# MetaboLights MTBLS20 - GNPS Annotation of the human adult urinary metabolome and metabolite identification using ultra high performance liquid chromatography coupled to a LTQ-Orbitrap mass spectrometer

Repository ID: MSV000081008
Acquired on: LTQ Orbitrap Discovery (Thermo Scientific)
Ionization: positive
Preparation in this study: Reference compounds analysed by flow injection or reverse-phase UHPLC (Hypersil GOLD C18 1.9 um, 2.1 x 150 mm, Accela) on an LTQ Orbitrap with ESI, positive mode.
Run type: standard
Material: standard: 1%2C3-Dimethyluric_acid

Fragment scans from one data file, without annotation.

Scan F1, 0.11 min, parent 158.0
51.0/2
71.3/2
73.0/4
79.0/11
79.7/2
80.5/2
80.5/2
86.2/2
86.3/2
103.3/2
107.0/28
117.0/100
158.0/100

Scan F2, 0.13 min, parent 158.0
53.7/2
57.6/2
67.4/2
67.6/2
70.2/2
73.0/4
73.7/2
75.6/2
79.0/12
80.5/4
82.0/2
86.2/4
86.2/5
96.1/2
107.0/30
114.2/2
117.0/100
143.9/2
149.6/2
152.7/2
158.0/4

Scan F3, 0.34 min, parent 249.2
57.1/6
65.2/5
65.9/6
73.3/5
74.1/7
75.3/5
80.5/17
86.2/10
86.2/7
86.3/13
88.5/5
109.3/6
111.6/5
115.1/5
159.1/5
160.8/8
168.6/6
169.9/28
189.6/5
194.1/6
194.1/7
201.6/8
201.6/9
208.1/8
210.2/5
249.2/100

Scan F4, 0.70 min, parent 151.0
66.0/5
86.3/2
110.0/100
130.5/50
139.5/10

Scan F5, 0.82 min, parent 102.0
61.0/100
70.0/16
81.5/38
90.5/4
102.1/17

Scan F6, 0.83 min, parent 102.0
61.0/100
70.0/17
75.0/2
81.5/36
90.5/5

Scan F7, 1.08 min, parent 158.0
59.1/2
73.0/5
74.1/2
74.7/2
75.9/2
79.0/10
80.5/4
80.5/3
80.5/3
86.2/3
86.2/3
86.3/3
86.3/3
89.0/3
99.9/2
103.7/2
105.6/2
107.0/27
117.0/95
118.2/3
122.5/3
133.2/3
140.2/2
140.6/2
158.0/100

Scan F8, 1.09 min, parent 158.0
51.5/3
52.2/3
58.5/3
66.8/3
73.0/5
75.7/3
76.1/3
79.0/17
80.5/7
84.5/3
84.9/3
86.2/4
86.3/4
86.3/3
89.5/3
93.4/3
96.8/3
107.0/27
117.0/100
120.6/3
130.6/3
153.3/3
158.0/3

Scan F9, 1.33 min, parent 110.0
51.0/3
51.0/3
57.7/3
60.4/3
61.4/3
63.0/3
66.8/3
67.4/3
74.2/2
78.0/4
79.0/9
80.5/4
83.0/7
83.5/7
84.0/18
86.2/5
86.3/5
86.3/3
86.3/5
89.5/6
90.0/3
90.0/17
90.5/100
96.8/2
98.0/23
99.5/15
107.9/3

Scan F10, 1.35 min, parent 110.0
56.2/3
61.9/3
62.7/3
70.8/3
71.8/3
74.3/3
74.7/3
75.5/4
77.7/3
79.0/11
80.5/4
83.0/3
84.0/21
86.2/4
86.3/5
89.5/4
90.0/14
90.5/100
95.6/3
98.0/22
98.9/3
99.5/18
100.8/3

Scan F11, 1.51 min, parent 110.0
68.5/3
69.0/10
78.0/11
83.0/54
87.5/2
89.0/6
89.5/100
97.0/4
98.5/13

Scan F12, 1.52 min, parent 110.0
68.5/3
69.0/9
78.0/11
82.5/2
83.0/51
89.0/6
89.5/100
97.0/3
98.5/16

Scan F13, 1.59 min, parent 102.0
61.0/100
70.0/18
80.5/4
81.5/37
90.5/4
100.3/2
102.1/6

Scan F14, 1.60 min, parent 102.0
61.0/100
70.0/17
81.5/36
86.2/4
86.2/4
86.3/4
90.5/5

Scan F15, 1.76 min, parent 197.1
52.1/3
55.7/3
61.7/2
64.2/3
64.3/2
65.3/3
70.8/3
80.5/6
80.5/4
87.9/2
91.3/3
92.0/2
93.3/3
100.7/3
104.6/3
129.3/3
140.0/3
149.7/3
158.4/3
162.2/3
169.1/53
169.9/27
189.1/4
189.1/25
189.2/3
189.2/2
189.6/3
194.1/3
194.1/4
197.1/100

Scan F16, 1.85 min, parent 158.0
73.0/2
79.0/12
80.5/3
86.3/3
90.6/3
107.0/26
112.5/2
117.0/100
158.0/100

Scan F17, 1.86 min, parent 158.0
53.6/2
56.7/2
58.2/2
68.3/2
70.7/2
71.8/2
73.0/3
79.0/11
79.3/2
80.5/4
84.8/2
86.2/3
86.2/3
86.2/5
86.3/5
96.9/2
107.0/27
114.2/2
117.0/100
120.3/2
143.9/2
154.8/2
158.0/4

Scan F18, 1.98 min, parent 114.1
53.4/7
57.2/5
58.1/6
61.0/4
62.0/5
64.2/6
72.9/5
73.3/5
74.3/5
74.6/5
76.4/5
80.5/12
86.2/7
86.2/6
86.3/6
86.3/6
86.8/5
88.5/5
92.1/5
93.5/8
98.2/6
103.9/5
114.1/100
114.1/11
